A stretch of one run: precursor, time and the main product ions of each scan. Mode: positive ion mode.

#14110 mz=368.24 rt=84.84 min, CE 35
STRONG (10-100%): 322.31, 350.29, 351.22, 332.11
WEAK (0-10%): 232.95, 308.05, 312.46, 127.07, 340.19, 190.03

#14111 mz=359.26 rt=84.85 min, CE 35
STRONG (10-100%): 341.22, 251.21, 323.25, 265.07
WEAK (0-10%): 315.40

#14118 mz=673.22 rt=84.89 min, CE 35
STRONG (10-100%): 637.24, 655.19, 380.48, 656.01, 497.23, 599.31, 459.21, 583.02, 378.95, 369.49

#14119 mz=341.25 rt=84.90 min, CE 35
STRONG (10-100%): 325.17
WEAK (0-10%): 307.31

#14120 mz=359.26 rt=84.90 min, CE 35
STRONG (10-100%): 341.25, 251.20, 265.28
WEAK (0-10%): 323.26

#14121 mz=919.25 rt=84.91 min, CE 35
STRONG (10-100%): 286.99, 288.01

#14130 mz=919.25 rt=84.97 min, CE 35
STRONG (10-100%): 287.02, 288.11

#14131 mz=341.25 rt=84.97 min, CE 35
STRONG (10-100%): 325.18, 307.21

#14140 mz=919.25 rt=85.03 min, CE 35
STRONG (10-100%): 287.00, 288.09

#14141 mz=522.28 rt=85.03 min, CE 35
STRONG (10-100%): 337.33, 504.37

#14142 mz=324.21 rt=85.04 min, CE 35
STRONG (10-100%): 268.11

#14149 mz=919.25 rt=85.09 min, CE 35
STRONG (10-100%): 287.04

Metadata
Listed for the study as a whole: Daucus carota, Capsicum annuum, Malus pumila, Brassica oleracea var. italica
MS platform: LTQ-FT (Thermo Fisher Scientific)
Run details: organism: Daucus carota; tissue: root; isolate: KDRI2022_SE62_KP004
Project: LC-MS analysis of 15 vegetables and fruits
